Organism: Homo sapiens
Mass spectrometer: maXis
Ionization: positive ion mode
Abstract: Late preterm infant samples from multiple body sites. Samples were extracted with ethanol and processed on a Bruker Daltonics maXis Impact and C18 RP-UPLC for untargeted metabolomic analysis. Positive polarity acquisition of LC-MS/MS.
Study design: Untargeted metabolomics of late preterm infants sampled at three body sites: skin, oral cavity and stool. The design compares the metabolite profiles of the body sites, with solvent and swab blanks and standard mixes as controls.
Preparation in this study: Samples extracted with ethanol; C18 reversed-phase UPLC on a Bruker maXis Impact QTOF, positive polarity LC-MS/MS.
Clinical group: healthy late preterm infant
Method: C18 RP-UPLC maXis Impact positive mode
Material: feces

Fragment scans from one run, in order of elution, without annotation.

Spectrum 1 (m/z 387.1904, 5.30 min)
83.0524,9%  85.0303,7%  91.0573,5%  93.0713,8%  95.0928,5%
105.0404,5%  105.0727,100%  106.0756,10%  121.0681,23%  125.1008,9%
133.1051,5%  135.1202,5%  145.1019,7%  147.1239,5%  157.1029,6%
159.1200,5%  245.0749,8%  293.1942,5%  385.2637,11%

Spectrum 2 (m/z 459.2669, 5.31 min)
105.0727,10%  107.0894,12%  125.0997,32%  133.1046,23%  149.0634,17%
151.1168,36%  162.1170,100%  163.0787,11%  171.1045,9%  189.1182,17%
227.1336,44%  233.0825,9%  245.1457,15%  251.1293,9%  253.1505,80%
254.1534,18%  271.1603,16%  298.1529,9%  400.1924,11%  423.2502,13%
441.2637,14%  457.3247,19%

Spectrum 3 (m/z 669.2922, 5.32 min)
169.1069,7%  209.1395,6%  227.1499,17%  228.1592,5%  287.1725,6%
337.1119,19%  338.1159,4%  347.1949,4%  353.1100,8%  353.2041,13%
353.2382,4%  369.1756,5%  429.2005,6%  489.2243,16%  549.2468,32%
550.2442,7%  609.2687,52%  610.2721,19%  666.3898,4%  667.3553,4%
667.3855,5%  669.2916,100%

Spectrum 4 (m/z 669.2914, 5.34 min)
169.1054,12%  185.1365,5%  227.1496,24%  228.1528,5%  274.2805,4%
287.1732,9%  337.1140,8%  338.1185,4%  353.2065,8%  369.1765,6%
409.1739,18%  429.1994,10%  430.2023,4%  489.2233,20%  549.2451,32%
550.2511,10%  609.2678,60%  610.2723,19%  611.2691,5%  667.3559,6%
667.4029,6%  669.2917,100%

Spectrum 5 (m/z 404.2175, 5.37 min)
77.0399,4%  79.0566,5%  83.0541,6%  85.0326,6%  93.0733,21%
95.0520,5%  95.0874,8%  105.0387,4%  105.0726,100%  106.0758,12%
109.1022,5%  119.0515,6%  121.0676,72%  122.0682,7%  129.0573,13%
145.1047,7%  147.0693,5%  149.1017,5%  159.1175,5%  163.0774,6%
383.1915,5%  402.2460,4%

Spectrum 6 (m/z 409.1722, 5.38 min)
79.0566,4%  93.0734,3%  95.0880,5%  105.0731,3%  107.0867,3%
109.0690,3%  112.0445,3%  114.0691,10%  121.0696,3%  121.1038,4%
123.0818,4%  131.0867,3%  135.1189,3%  145.1068,4%  149.0238,3%
159.1186,3%  161.0971,3%  173.1019,3%  191.1093,3%  243.0955,2%
407.2484,11%  409.1728,100%

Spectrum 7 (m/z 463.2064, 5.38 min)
81.0730,2%  93.0730,2%  109.1067,2%  123.0795,2%  133.1053,3%
157.1083,2%  165.0974,2%  170.1237,2%  177.0955,2%  227.1360,2%
233.0858,4%  243.0912,3%  249.1131,2%  251.1322,2%  261.1182,2%
347.1186,22%  348.1189,6%  460.2402,2%  460.2939,2%  460.3379,2%
461.2622,7%  463.2057,100%

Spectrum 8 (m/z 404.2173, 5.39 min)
79.0566,7%  83.0528,10%  85.0318,6%  91.0572,8%  93.0720,18%
105.0727,100%  109.1041,13%  119.0902,7%  121.0678,62%  121.1024,6%
122.0720,6%  123.0836,9%  129.0575,8%  135.1201,7%  147.0698,5%
147.1173,5%  149.0630,8%  163.0814,5%  229.1501,12%  401.2932,8%
402.2639,7%  404.2191,5%

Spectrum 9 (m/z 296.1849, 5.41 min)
79.0568,29%  81.0730,27%  85.0313,100%  91.0567,49%  93.0730,32%
95.0882,31%  105.0474,19%  105.0718,52%  107.0878,36%  117.0733,40%
119.0887,38%  121.1051,16%  129.0742,20%  130.0846,15%  131.0884,52%
133.1035,28%  144.1048,51%  145.1055,24%  147.1214,15%  159.1216,16%
162.1162,48%  256.1628,15%

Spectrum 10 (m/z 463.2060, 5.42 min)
95.0891,5%  107.0889,4%  119.0892,4%  125.0994,7%  135.1217,4%
149.0646,9%  149.1000,4%  163.0787,4%  189.1136,5%  199.1384,4%
227.1346,8%  233.0825,4%  243.0900,12%  255.1640,6%  341.1668,10%
347.1191,9%  460.2785,4%  460.3431,12%  461.2682,11%  461.2990,12%
461.3546,4%  463.2055,100%

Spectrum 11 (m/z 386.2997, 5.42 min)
81.0714,5%  85.0302,17%  93.0721,8%  95.0871,4%  103.0582,5%
105.0722,100%  106.0752,8%  109.1018,5%  111.0447,6%  115.0888,5%
121.0677,11%  121.1040,4%  123.0843,3%  125.0965,5%  129.0520,3%
133.1049,5%  147.1202,5%  149.0610,4%  165.1690,4%  229.1172,6%
247.0887,3%  386.2976,14%

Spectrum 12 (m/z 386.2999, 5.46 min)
67.0576,4%  81.0724,11%  83.0880,8%  85.0309,7%  95.0882,52%
96.0915,4%  97.1038,5%  105.0728,1%  109.1040,47%  110.1075,4%
123.1201,15%  144.1053,17%  145.0531,3%  145.1082,1%  165.1680,27%
166.1706,3%  183.1788,31%  184.1824,3%  189.1688,1%  309.2141,1%
327.2263,4%  386.3003,100%

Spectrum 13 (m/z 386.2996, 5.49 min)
67.0572,4%  81.0725,15%  82.0761,1%  83.0879,11%  84.0891,1%
85.0308,8%  95.0882,65%  96.0913,4%  97.1040,8%  109.1039,58%
110.1070,4%  123.1199,18%  129.0822,1%  144.1054,18%  145.0536,2%
145.1084,2%  165.1672,29%  166.1710,3%  183.1790,35%  184.1821,3%
327.2236,5%  386.2994,100%

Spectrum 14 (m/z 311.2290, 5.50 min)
79.0566,7%  91.0554,7%  93.0707,8%  95.0517,10%  95.0878,7%
105.0364,54%  105.0736,10%  107.0506,8%  107.0887,16%  119.0514,26%
119.0882,7%  121.0681,6%  125.0994,9%  131.0905,7%  142.0795,7%
145.1043,8%  147.0482,7%  149.0634,100%  149.1009,7%  157.1033,9%
163.1161,8%  275.2080,13%

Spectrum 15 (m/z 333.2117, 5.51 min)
79.0570,2%  81.0740,3%  83.0872,2%  95.0885,8%  105.0365,24%
106.0377,3%  107.0886,3%  109.1038,6%  121.1039,3%  125.0985,4%
135.1211,4%  137.1006,3%  149.0631,100%  149.0998,3%  150.0673,15%
151.0747,3%  155.1128,3%  159.1071,3%  163.1159,3%  243.2155,2%
279.2413,4%  333.2093,4%

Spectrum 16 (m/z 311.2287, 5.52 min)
79.0570,5%  81.0737,7%  91.0567,5%  95.0872,14%  97.0701,6%
105.0360,37%  105.0711,5%  109.1030,5%  119.0523,9%  119.0882,4%
121.1036,4%  123.0831,4%  125.0622,5%  125.0986,5%  131.0865,7%
135.1216,4%  139.1145,7%  149.0630,100%  151.1154,6%  157.1040,6%
159.1208,5%  161.1002,5%

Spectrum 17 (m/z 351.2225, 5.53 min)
93.0716,6%  95.0544,6%  95.0881,7%  105.0371,6%  105.0724,8%
107.0888,8%  119.0888,9%  121.1034,11%  133.1028,10%  135.1220,9%
145.1041,8%  147.1189,10%  161.1360,6%  165.1306,7%  175.1518,8%
259.2137,13%  277.2218,7%  291.1978,7%  308.2229,6%  349.2019,18%
349.2469,6%  351.2230,100%

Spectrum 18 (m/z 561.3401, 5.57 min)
97.1045,23%  107.0875,20%  111.0805,19%  125.0991,83%  153.0950,19%
157.0877,28%  171.1042,34%  175.1009,39%  189.1164,100%  213.1166,63%
227.1326,94%  228.1380,20%  231.1255,21%  245.1431,51%  355.2205,50%
369.2368,29%  373.2305,66%  387.2460,36%  401.2264,27%  525.3202,31%
543.3300,27%  559.3389,50%

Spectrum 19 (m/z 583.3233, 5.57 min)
125.0972,6%  133.0877,3%  171.1046,3%  189.1177,3%  191.1132,3%
197.0800,3%  211.0985,7%  227.1333,5%  245.1442,3%  263.0875,3%
267.1656,6%  269.1452,3%  337.1108,7%  343.1442,3%  395.2141,12%
396.2136,5%  409.2275,8%  423.2001,5%  437.2190,3%  580.3663,7%
581.3434,24%  583.3233,100%

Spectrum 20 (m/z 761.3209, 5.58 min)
241.1390,7%  242.1374,1%  299.1455,13%  300.1492,3%  301.1599,1%
445.2439,1%  457.1716,5%  458.1684,1%  475.1818,100%  476.1848,25%
477.1885,4%

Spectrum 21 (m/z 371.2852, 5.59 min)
81.0701,8%  95.0851,4%  105.0360,7%  105.0732,4%  109.1013,5%
119.0878,5%  121.1055,6%  125.0988,4%  135.1185,5%  139.1176,5%
149.0625,5%  149.1377,5%  151.1147,5%  229.1506,6%  230.1417,5%
245.0750,5%  263.0857,6%  353.2050,5%  353.2709,4%  369.1881,5%
369.2697,11%  371.2838,100%

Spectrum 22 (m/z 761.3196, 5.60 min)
241.1403,6%  242.1422,2%  299.1457,49%  300.1482,10%  301.1585,1%
457.1701,6%  458.1730,2%  475.1816,100%  476.1849,27%  477.1862,5%

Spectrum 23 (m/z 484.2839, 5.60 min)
85.0308,33%  93.0725,6%  95.0883,11%  97.1023,5%  105.0731,12%
119.0865,12%  125.0991,10%  130.0899,9%  133.1045,14%  135.1191,6%
137.1057,5%  144.1029,23%  147.1210,10%  162.1166,14%  189.1661,14%
227.1329,9%  243.1509,6%  274.1180,12%  394.3027,16%  481.2574,9%
481.3224,7%  484.2848,100%

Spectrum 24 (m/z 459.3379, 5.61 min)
81.0737,2%  105.0366,1%  107.0845,1%  123.1202,2%  149.0999,1%
167.1064,1%  173.1389,1%  199.1163,1%  233.0770,1%  280.2719,3%
457.2626,3%  457.3200,10%  459.3387,100%

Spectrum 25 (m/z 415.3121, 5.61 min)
81.0733,3%  83.0885,4%  85.0311,46%  95.0852,2%  105.0720,3%
107.0873,2%  121.1039,3%  135.1218,3%  139.1151,3%  144.1057,9%
145.0514,3%  149.0621,3%  157.0529,3%  159.1209,3%  219.2169,2%
237.2265,3%  255.2180,3%  339.2598,11%  412.3153,4%  413.2325,2%
413.2946,10%  415.3122,100%

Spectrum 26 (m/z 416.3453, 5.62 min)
81.0729,6%  83.0877,7%  85.0302,85%  86.0328,5%  95.0879,7%
97.1028,6%  111.1191,5%  121.0674,5%  121.1030,5%  135.1196,7%
144.1051,14%  145.1082,6%  149.0629,5%  241.1427,5%  269.1758,5%
339.2629,20%  340.2630,5%  413.2969,6%  414.2614,6%  414.2982,10%
414.3302,7%  416.3434,100%

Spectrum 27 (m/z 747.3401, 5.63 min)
227.1297,1%  241.1381,4%  253.1633,1%  299.1455,100%  300.1489,17%
301.1533,2%  373.2128,1%  409.1734,1%  443.1906,7%  444.1930,2%
461.1214,1%  461.2019,60%  462.2048,15%  463.2093,3%  745.4281,1%

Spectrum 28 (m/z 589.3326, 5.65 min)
83.0876,11%  97.1032,12%  125.0982,35%  153.0939,13%  157.0891,14%
171.1050,22%  175.0998,16%  189.1157,44%  213.1163,48%  227.1321,100%
228.1350,10%  245.1423,18%  365.2017,9%  383.2149,44%  384.2163,11%
397.2297,24%  401.2242,52%  402.2280,11%  415.2413,29%  416.2460,9%
553.3127,20%  571.3224,19%

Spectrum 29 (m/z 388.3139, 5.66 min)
85.0302,93%  86.0325,7%  105.0366,8%  105.0722,49%  109.1034,11%
113.0586,7%  119.0513,71%  120.0558,10%  121.0691,11%  123.0824,7%
125.0970,8%  131.0873,6%  144.1060,12%  145.0531,21%  147.1183,6%
149.1371,8%  151.1160,8%  163.0797,6%  191.1839,7%  311.2263,7%
386.2934,7%  388.3130,100%

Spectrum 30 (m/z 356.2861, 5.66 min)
85.0309,100%  86.0339,3%  95.0852,3%  105.0353,15%  105.0702,5%
109.1035,4%  111.1194,4%  121.1021,3%  129.0795,4%  135.1209,4%
144.1047,14%  145.1063,3%  147.0462,7%  149.0644,5%  157.0490,3%
163.0785,14%  177.1676,4%  195.1800,3%  245.0736,3%  297.2110,24%
298.2109,3%  356.2867,73%

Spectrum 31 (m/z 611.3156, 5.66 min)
125.0976,2%  157.0874,2%  189.1181,2%  197.0814,2%  211.0974,5%
213.1165,2%  227.1340,5%  277.2202,1%  299.1464,1%  337.1109,1%
338.1169,1%  385.1838,1%  401.2238,1%  415.2431,1%  423.2081,20%
424.2114,3%  425.2085,1%  437.2223,10%  438.2292,2%  608.3661,1%
609.3351,3%  611.3176,100%

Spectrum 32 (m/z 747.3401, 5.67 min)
241.1378,9%  283.1471,3%  299.1457,65%  300.1479,12%  301.1573,2%
313.1873,3%  365.1433,2%  409.2631,2%  433.2368,3%  443.1911,16%
444.1958,6%  457.1666,3%  458.1772,3%  459.1796,2%  461.2009,100%
462.2032,27%  463.2084,4%  744.3134,4%  744.4683,2%  745.3138,2%
745.4288,2%  745.4668,3%

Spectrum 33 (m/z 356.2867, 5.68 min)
85.0304,100%  86.0353,5%  95.0877,4%  97.1018,5%  105.0358,12%
107.0875,5%  109.1016,5%  111.1189,4%  121.0309,5%  121.1027,5%
129.0799,4%  135.1196,5%  144.1045,25%  147.0446,5%  147.1187,4%
149.0631,8%  159.1183,4%  163.0763,9%  177.1660,4%  191.0755,6%
297.2101,14%  356.2883,58%

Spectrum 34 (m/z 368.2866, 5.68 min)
81.0725,11%  85.0306,100%  86.0327,6%  93.0729,6%  95.0884,17%
105.0727,9%  107.0874,8%  109.1018,14%  110.0758,12%  119.0869,7%
123.1174,6%  129.0793,6%  133.1019,7%  144.1048,18%  147.1192,7%
156.0764,6%  163.1532,6%  171.1220,6%  189.1666,12%  301.1801,6%
366.1447,15%  368.2870,66%

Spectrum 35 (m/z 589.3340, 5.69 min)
83.0882,11%  97.1038,12%  125.0982,30%  139.0783,10%  153.0928,12%
157.0881,17%  171.1053,21%  175.0989,16%  189.1150,42%  213.1154,48%
227.1316,100%  228.1340,17%  245.1421,22%  383.2137,39%  384.2158,11%
397.2320,24%  401.2249,56%  402.2292,12%  415.2417,28%  535.2993,10%
553.3124,13%  571.3239,20%

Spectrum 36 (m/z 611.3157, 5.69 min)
97.1054,2%  125.0998,4%  189.1152,3%  191.1108,2%  197.0830,3%
211.0979,8%  213.1173,3%  227.1307,5%  251.1313,2%  297.1403,2%
299.1576,2%  337.1127,4%  365.1440,2%  401.2252,2%  423.2061,23%
424.2075,3%  437.2205,6%  438.2257,3%  593.3516,3%  608.3668,3%
609.3377,10%  611.3177,100%

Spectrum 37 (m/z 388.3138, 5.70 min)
85.0304,100%  91.0580,8%  95.0875,16%  103.0410,7%  105.0720,32%
109.1027,8%  119.0515,31%  120.0537,10%  121.0688,8%  123.1208,7%
125.1005,8%  133.1029,9%  144.1023,16%  145.0508,18%  159.1200,7%
162.1159,7%  163.0791,12%  165.1310,6%  197.0184,7%  311.2267,8%
386.2964,7%  388.3152,92%

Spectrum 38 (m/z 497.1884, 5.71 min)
89.0611,1%  97.1029,2%  123.0809,1%  125.0987,1%  133.1035,1%
149.0636,1%  149.0987,1%  155.1084,1%  157.0891,1%  163.1150,1%
233.0827,42%  234.0848,6%  235.0866,1%  261.1183,1%  277.0738,2%
293.2195,1%  305.1057,2%  381.1027,35%  382.1061,9%  383.1087,1%
495.2964,2%  497.1882,100%

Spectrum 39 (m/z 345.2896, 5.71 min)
85.0305,100%  86.0339,5%  95.0874,2%  105.0350,9%  109.1028,2%
129.0810,2%  144.1041,12%  145.1070,2%  149.0647,1%  163.0788,10%
183.1780,8%  184.1799,2%  201.1896,2%  285.2121,16%  286.2142,4%
345.2900,11%

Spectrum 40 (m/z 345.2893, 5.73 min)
60.0838,1%  85.0305,100%  85.1027,1%  86.0341,6%  95.0888,2%
105.0356,13%  106.0393,1%  109.1023,2%  129.0795,1%  144.1047,15%
145.1055,2%  147.1187,1%  163.0779,14%  164.0812,1%  165.1702,1%
183.1775,7%  193.1252,1%  201.1908,2%  229.1478,3%  285.2114,12%
286.2163,3%  345.2905,9%

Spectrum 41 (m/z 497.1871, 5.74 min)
105.0330,1%  123.0817,1%  125.0980,1%  129.0547,4%  133.0888,2%
161.0394,1%  165.0921,1%  177.1140,1%  233.0817,17%  234.0893,2%
261.1153,3%  277.0730,19%  278.0756,2%  283.1807,1%  305.1072,1%
375.1483,5%  381.1015,14%  382.1031,5%  409.1317,1%  494.2831,1%
495.3003,3%  497.1882,100%

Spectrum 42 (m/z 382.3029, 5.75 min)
67.0570,6%  81.0719,12%  85.0301,66%  95.0848,9%  105.0721,8%
109.1039,24%  119.0882,10%  121.1029,11%  123.1187,24%  131.0889,6%
144.1044,24%  147.1201,8%  151.1135,11%  153.1326,21%  161.1357,8%
171.0690,9%  175.0183,12%  203.1815,9%  241.1477,7%  255.1616,11%
299.1427,9%  382.3021,100%

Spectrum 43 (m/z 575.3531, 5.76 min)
97.1036,20%  107.0881,9%  125.0983,78%  143.1096,13%  153.0938,12%
171.1046,42%  189.1153,76%  190.1184,9%  227.1319,100%  228.1354,15%
245.1426,34%  261.1139,18%  337.1103,35%  369.2332,47%  370.2377,11%
387.2449,71%  388.2486,12%  397.2280,13%  415.2400,26%  416.2433,7%
539.3326,22%  557.3396,22%

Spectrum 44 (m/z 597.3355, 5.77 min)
125.0985,3%  153.0941,1%  163.0784,2%  171.1058,2%  189.1185,3%
211.0983,6%  227.1302,6%  245.1452,1%  338.1154,1%  353.2043,1%
369.1978,1%  371.2227,1%  387.2454,4%  407.2505,1%  409.2281,22%
410.2309,6%  437.2233,9%  438.2272,3%  594.3453,3%  594.3893,2%
595.3569,23%  597.3364,100%

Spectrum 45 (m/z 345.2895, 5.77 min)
81.0729,5%  85.0309,71%  93.0722,6%  95.0505,7%  95.0862,10%
97.1046,4%  105.0356,100%  105.0712,5%  106.0388,5%  109.1015,6%
127.1137,7%  135.1174,4%  144.1044,16%  149.0608,6%  163.0785,89%
163.1142,5%  164.0806,10%  175.1162,5%  183.1787,4%  285.2110,11%
307.2321,6%  345.2906,8%

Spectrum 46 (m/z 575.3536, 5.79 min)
97.1033,14%  107.0874,11%  125.0980,51%  143.1086,14%  171.1043,30%
189.1152,68%  211.1353,11%  227.1320,100%  228.1343,12%  245.1421,47%
261.1145,51%  293.2171,12%  335.2247,12%  337.1110,69%  338.1145,18%
365.1406,25%  369.2341,29%  387.2458,57%  415.2391,28%  539.3320,17%
557.3458,16%  573.3282,13%

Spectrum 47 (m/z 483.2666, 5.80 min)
95.0877,7%  97.1023,6%  107.0878,12%  121.1030,8%  125.0993,12%
133.0876,10%  139.0777,6%  149.0627,8%  151.1180,11%  153.0946,8%
163.1163,7%  171.1085,8%  175.1525,7%  189.1167,10%  239.1302,18%
245.1425,7%  267.1263,10%  277.2178,7%  295.1581,8%  463.3181,6%
481.2879,12%  483.2655,100%

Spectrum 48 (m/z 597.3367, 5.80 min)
125.0966,6%  133.0865,3%  137.0630,4%  153.0890,3%  165.0936,3%
177.0922,6%  189.1147,3%  209.1221,7%  211.0992,6%  227.1318,11%
277.2157,3%  281.1450,3%  283.1600,6%  335.2367,3%  337.1141,12%
395.2200,4%  409.2269,26%  437.2218,11%  594.3375,7%  594.3775,6%
595.3568,90%  597.3350,100%

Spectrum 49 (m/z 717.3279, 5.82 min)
133.0883,1%  177.0575,5%  253.1354,2%  299.1441,100%  300.1478,21%
301.1495,1%  403.2143,1%  431.1890,11%  432.1943,3%  437.1954,1%
475.1786,1%

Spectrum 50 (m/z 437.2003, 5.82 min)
105.0682,4%  107.0866,6%  121.1015,4%  149.0598,8%  163.1130,4%
225.0386,4%  227.0668,3%  263.0862,4%  353.2090,5%  371.2207,3%
434.2682,5%  434.3243,4%  435.2459,10%  435.2799,43%  437.2006,100%

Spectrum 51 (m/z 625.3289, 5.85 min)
125.0979,2%  171.1053,1%  189.1142,2%  211.0977,8%  227.1316,4%
279.2365,1%  295.2319,1%  393.9770,2%  413.9799,1%  415.2384,2%
415.9769,2%  437.2213,25%  438.2234,6%  455.9938,2%  476.0025,2%
477.9966,4%  540.0151,9%  541.0172,2%  558.0267,3%  622.0395,86%
623.0417,21%  625.3297,100%

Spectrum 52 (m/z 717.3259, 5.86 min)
133.0878,4%  137.0615,5%  145.0311,6%  177.0574,42%  177.1151,2%
178.0608,5%  241.1388,2%  253.1357,5%  299.1441,100%  300.1469,18%
301.1498,2%  335.2254,2%  403.2079,4%  405.2266,2%  407.2409,3%
409.2305,4%  431.1884,25%  432.1910,8%  475.1793,6%  476.1826,3%
715.3121,3%  715.4095,3%

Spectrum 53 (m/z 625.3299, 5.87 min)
151.0786,2%  189.1157,2%  211.0966,5%  227.1331,4%  279.2364,3%
331.9573,2%  335.2267,1%  393.9770,4%  413.9802,1%  415.2373,1%
437.2220,20%  438.2254,5%  455.9928,3%  476.0023,3%  477.9963,4%
540.0151,11%  541.0163,3%  558.0275,3%  622.0391,100%  623.0421,27%
623.3550,2%  625.3296,72%

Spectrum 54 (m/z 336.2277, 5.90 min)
81.0721,26%  95.0513,14%  105.0357,23%  105.0727,21%  121.0692,11%
121.1034,11%  143.0900,10%  149.0620,32%  150.0672,21%  151.0703,15%
157.1032,10%  159.1197,14%  161.1340,10%  197.0150,14%  215.0257,27%
245.0751,11%  247.0868,14%  276.2352,12%  294.2463,48%  318.2483,11%
334.2045,12%  336.2276,100%

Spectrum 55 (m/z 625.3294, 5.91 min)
151.0786,2%  227.1302,1%  277.2192,2%  279.2390,2%  295.2334,4%
331.9582,2%  351.9677,1%  393.9755,2%  413.9841,2%  415.9804,1%
455.9945,2%  457.9933,1%  476.0029,2%  477.9960,5%  540.0142,11%
541.0190,2%  558.0262,3%  622.0396,100%  622.9650,1%  623.0416,25%
623.3410,1%  625.3286,6%

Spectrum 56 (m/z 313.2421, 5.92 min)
79.0553,4%  81.0716,8%  91.0552,3%  93.0710,5%  95.0868,7%
105.0349,38%  105.0703,5%  107.0868,8%  109.1015,5%  119.0879,6%
121.1012,4%  123.1186,6%  127.1141,6%  133.1030,5%  147.1197,9%
149.0618,100%  150.0652,5%  151.1142,4%  165.1302,5%  179.1464,15%
277.2220,8%  295.2314,14%

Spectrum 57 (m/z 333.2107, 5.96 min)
93.0726,4%  95.0512,3%  105.0348,23%  106.0394,3%  119.0834,3%
133.1025,2%  149.0616,100%  149.1005,2%  149.1349,3%  150.0653,14%
151.0657,2%  155.1092,3%  197.0153,2%  211.0650,2%  215.0257,3%
229.0825,3%  247.0892,7%  255.0966,3%  269.1101,3%  277.2221,2%
294.2474,5%  331.1935,6%

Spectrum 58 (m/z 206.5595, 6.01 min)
77.0415,14%  95.0506,17%  105.0350,77%  106.0453,6%  117.0051,8%
150.9855,17%  160.9917,12%  179.0045,47%  197.0144,100%

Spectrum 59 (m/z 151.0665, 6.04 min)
77.0403,26%  78.0438,3%  95.0505,32%  96.0539,4%  105.0365,100%
106.0397,16%  149.0615,18%

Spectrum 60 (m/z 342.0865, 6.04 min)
77.0402,3%  95.0507,7%  95.0861,3%  105.0352,100%  106.0386,9%
109.1039,3%  149.0614,54%  150.0658,5%  150.9858,18%  163.0774,14%
164.0820,3%  168.9974,8%  177.0028,3%  194.9780,4%  195.0121,10%
212.9861,15%  220.9917,4%  230.9973,4%  239.0026,20%  265.0170,4%
283.0297,21%  284.0349,3%

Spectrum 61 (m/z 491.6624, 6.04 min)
105.0349,40%  106.0382,4%  149.0614,62%  150.0649,7%  160.9924,2%
179.0039,4%  197.0141,7%  215.0249,11%  267.0570,6%  273.0798,2%
285.0680,8%  334.1005,100%  335.1037,12%  336.0974,2%  345.0685,3%
371.0844,13%  372.0882,3%  389.0954,9%  390.0983,2%  475.1124,29%
476.1157,8%  477.1162,2%

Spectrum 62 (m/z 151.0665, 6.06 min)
77.0403,27%  78.0433,3%  95.0504,33%  96.0542,4%  105.0364,100%
106.0393,16%  149.0615,17%

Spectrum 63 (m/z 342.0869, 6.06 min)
77.0410,4%  81.0733,2%  95.0510,5%  105.0351,100%  106.0389,8%
109.1031,3%  133.1033,3%  149.0610,65%  150.0651,5%  150.9859,20%
163.0776,16%  164.0800,3%  168.9970,8%  177.0004,3%  194.9760,7%
195.0127,8%  212.9872,18%  220.9913,3%  230.9985,5%  239.0031,21%
265.0178,5%  283.0298,21%
